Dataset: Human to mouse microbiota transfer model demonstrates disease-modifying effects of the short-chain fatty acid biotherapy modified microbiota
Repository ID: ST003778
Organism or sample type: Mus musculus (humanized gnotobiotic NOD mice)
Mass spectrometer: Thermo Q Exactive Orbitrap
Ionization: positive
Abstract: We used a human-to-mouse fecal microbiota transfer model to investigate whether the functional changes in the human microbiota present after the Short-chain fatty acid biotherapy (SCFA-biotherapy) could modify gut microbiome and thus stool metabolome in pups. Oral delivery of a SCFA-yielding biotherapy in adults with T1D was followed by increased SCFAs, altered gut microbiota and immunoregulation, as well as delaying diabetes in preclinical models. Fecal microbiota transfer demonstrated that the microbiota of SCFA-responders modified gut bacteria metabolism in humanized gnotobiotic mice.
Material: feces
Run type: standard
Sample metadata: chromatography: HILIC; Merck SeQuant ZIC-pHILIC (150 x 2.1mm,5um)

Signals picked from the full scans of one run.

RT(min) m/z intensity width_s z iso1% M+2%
3.38 85.101 8.2e4 7 - - -
3.39 331.321 1.5e5 20 - - -
3.39 311.295 1.4e5 19 - - -
3.39 282.052 1.1e5 11 - - -
3.39 634.455 9.6e4 6 - - -
3.41 394.244 2.6e5 25 - - -
3.41 287.222 1.9e5 33 - - -
3.41 295.300 1.7e5 25 - - -
3.41 438.269 1.2e5 16 - - -
3.41 186.053 8.3e4 41 - - -
3.44 354.337 3.6e5 29 1 22 -
3.44 316.285 3.5e5 18 - - -
3.44 283.265 2.8e5 27 - - -
3.44 361.331 2.2e5 24 - - -
3.44 394.353 2.0e5 25 - - -
3.44 414.322 1.8e5 20 - - -
3.44 346.259 1.6e5 25 - - -
3.44 468.391 1.5e5 22 - - -
3.44 337.330 1.4e5 17 - - -
3.44 360.325 1.4e5 29 - - -
3.44 362.213 1.3e5 18 - - -
3.44 399.251 1.3e5 16 - - -
3.44 337.075 9.0e4 8 - - -
3.46 309.316 2.3e5 24 - - -
3.46 324.076 1.6e5 16 - - -
3.46 208.170 1.5e5 25 - - -
3.46 300.080 1.5e5 14 - - -
3.46 526.432 1.2e5 18 - - -
3.46 334.312 1.0e5 11 - - -
3.46 323.331 1.0e5 18 - - -
3.46 285.279 8.8e4 6 - - -
3.47 299.259 3.8e5 21 - - -
3.47 355.369 2.6e5 28 - - -
3.47 360.181 2.1e5 39 - - -
3.47 317.092 2.1e5 26 - - -
3.47 458.349 1.9e5 27 - - -
3.47 305.249 1.9e5 37 - - -
3.47 439.237 1.7e5 22 - - -
3.47 482.406 1.6e5 25 - - -
3.47 424.364 1.4e5 26 - - -
3.47 512.417 1.1e5 13 - - -
3.47 186.124 1.1e5 35 - - -
3.49 364.343 3.7e5 24 - - -
3.49 313.238 3.3e5 23 - - -
3.49 281.249 3.2e5 14 - - -
3.49 347.316 2.2e5 20 - - -
3.49 285.222 1.8e5 27 - - -
3.49 335.118 1.6e5 24 - - -
3.49 293.210 1.6e5 17 - - -
3.49 261.121 1.4e5 61 - - -
3.49 471.160 1.4e5 20 - - -
3.49 376.305 1.3e5 20 - - -
3.49 296.231 1.1e5 8 - - -
3.50 355.070 2.7e5 26 - - -
3.50 438.379 2.1e5 29 - - -
3.50 468.244 1.6e5 29 - - -
3.50 437.374 1.6e5 27 - - -
3.50 145.097 1.4e5 15 - - -
3.50 267.232 1.1e5 10 - - -
3.50 347.220 1.0e5 8 - - -
3.50 408.309 9.8e4 10 - - -
3.50 324.291 8.8e4 8 - - -
3.52 316.094 4.2e5 27 - - -
3.52 327.159 1.6e5 22 - - -
3.52 370.296 1.4e5 20 - - -
3.52 457.239 1.3e5 10 - - -
3.52 353.267 1.3e5 15 - - -
3.52 334.222 1.3e5 14 - - -
3.52 348.348 1.2e5 21 - - -
3.52 321.167 1.2e5 17 - - -
3.52 286.274 8.4e4 5 - - -
3.54 350.326 3.3e5 33 - - -
3.54 172.116 3.1e5 36 - - -
3.54 311.165 3.0e5 31 - - -
3.54 322.275 2.9e5 29 - - -
3.54 203.107 2.7e5 21 - - -
3.54 351.201 2.4e5 23 - - -
3.54 269.248 2.3e5 31 - - -
3.54 417.218 2.2e5 30 - - -
3.54 287.238 1.4e5 19 - - -
3.54 85.101 1.3e5 11 - - -
3.54 370.234 1.2e5 8 - - -
3.54 303.308 9.3e4 16 - - -
3.55 352.322 4.1e5 28 - - -
3.55 284.296 3.9e5 35 - - -
3.55 283.283 3.2e5 28 - - -
3.55 294.207 2.3e5 33 - - -
3.55 343.154 2.3e5 32 - - -
3.55 380.338 1.2e5 24 - - -
3.55 293.175 1.0e5 16 - - -
3.55 207.175 8.6e4 6 - - -
3.57 304.249 4.1e5 29 - - -
3.57 297.243 3.8e5 24 - - -
3.57 318.228 3.2e5 24 - - -
3.57 165.055 2.7e5 14 - - -
3.57 350.181 2.3e5 23 - - -
3.57 271.264 1.9e5 22 - - -
3.57 336.310 1.9e5 29 - - -
3.57 323.222 1.8e5 20 - - -
3.57 183.066 1.8e5 21 - - -
3.57 258.243 1.6e5 21 - - -
3.57 322.295 1.6e5 21 - - -
3.57 296.100 1.5e5 16 - - -
3.57 227.238 1.3e5 29 - - -
3.57 326.306 1.3e5 7 - - -
3.57 350.306 1.2e5 16 - - -
3.57 223.054 1.2e5 12 - - -
3.57 293.246 1.0e5 12 - - -
3.58 367.238 3.0e5 30 - - -
3.58 221.118 2.8e5 23 - - -
3.58 100.112 1.9e5 38 - - -
3.58 321.243 1.8e5 33 - - -
3.58 502.375 1.5e5 26 - - -
3.58 220.178 1.4e5 37 - - -
3.58 301.142 1.3e5 23 - - -
3.58 409.237 1.3e5 20 - - -
3.58 238.144 1.1e5 18 - - -
3.58 127.087 9.3e4 7 - - -
3.60 267.269 3.3e5 28 - - -
3.60 313.144 2.5e5 24 - - -
3.60 190.050 2.3e5 22 - - -
3.60 381.153 1.7e5 15 - - -
3.60 326.270 1.5e5 14 - - -
3.60 314.270 1.3e5 24 - - -
3.61 207.032 4.0e5 31 - - -
3.61 255.232 3.3e5 24 - - -
3.61 273.170 2.9e5 34 - - -
3.61 301.201 2.7e5 25 - - -
3.61 262.144 2.5e5 38 - - -
3.61 213.186 2.0e5 27 - - -
3.61 311.185 2.0e5 9 - - -
3.61 441.209 1.7e5 23 - - -
3.61 386.254 1.7e5 22 - - -
3.61 382.296 1.6e5 18 - - -
3.61 266.260 1.6e5 26 - - -
3.61 354.265 1.5e5 17 - - -
3.61 220.134 1.4e5 7 - - -
3.61 278.184 1.2e5 15 - - -
3.63 320.244 3.9e5 23 - - -
3.63 239.238 3.6e5 26 - - -
3.63 290.197 3.0e5 27 - - -
3.63 249.059 2.9e5 28 - - -
3.63 264.091 2.9e5 22 - - -
3.63 241.217 2.8e5 23 - - -
3.63 366.285 2.5e5 28 - - -
3.63 459.239 1.4e5 21 - - -
3.63 291.108 1.3e5 13 - - -
3.63 243.196 1.1e5 15 - - -
3.63 121.065 1.1e5 7 - - -
3.64 327.009 2.7e5 24 - - -
3.64 263.237 2.6e5 32 - - -
3.64 241.075 1.9e5 10 - - -
3.64 289.217 1.8e5 31 - - -
3.64 294.155 1.7e5 16 - - -
3.64 267.196 1.4e5 21 - - -
3.66 313.108 3.2e5 15 - - -
3.66 227.199 3.0e5 25 - - -
3.66 329.006 2.7e5 17 - - -
3.66 269.211 2.4e5 31 - - -
3.66 378.134 1.6e5 9 - - -
3.66 312.124 1.5e5 8 - - -
3.68 235.170 4.0e5 29 - - -
3.68 147.081 3.2e5 34 - - -
3.68 296.259 2.0e5 30 - - -
3.68 263.057 2.0e5 13 - - -
3.68 251.201 1.6e5 15 - - -
3.68 193.143 1.4e5 21 - - -
3.68 257.267 1.3e5 15 - - -
3.68 265.217 1.3e5 20 - - -
3.68 226.905 1.1e5 7 - - -
3.69 277.129 4.0e5 19 - - -
3.69 173.060 2.7e5 14 - - -
3.69 205.144 2.0e5 24 - - -
3.69 152.152 1.7e5 8 - - -
3.69 315.195 1.5e5 11 - - -
3.69 183.175 1.2e5 6 - - -
3.71 258.101 4.1e5 20 - - -
3.71 229.181 2.6e5 41 - - -
3.71 306.244 2.3e5 22 - - -
3.71 272.259 2.2e5 29 - - -
3.71 292.257 2.2e5 22 - - -
3.71 369.232 2.2e5 30 - - -
3.71 310.222 2.0e5 8 - - -
3.71 335.222 1.8e5 16 - - -
3.71 85.101 1.7e5 15 - - -
3.71 216.160 1.2e5 8 - - -
3.72 225.222 4.1e5 23 - - -
3.72 191.092 4.0e5 19 - - -
3.72 236.113 4.0e5 18 - - -
3.72 285.132 3.7e5 17 - - -
3.72 286.201 3.5e5 20 - - -
3.72 283.108 2.7e5 19 - - -
3.72 269.175 2.2e5 39 - - -
3.72 243.184 2.1e5 8 - - -
3.72 261.182 2.1e5 24 - - -
3.72 201.164 2.1e5 22 - - -
3.72 239.201 2.0e5 23 - - -
3.72 241.180 1.8e5 38 - - -
3.72 267.159 1.7e5 12 - - -
3.72 281.139 1.7e5 16 - - -
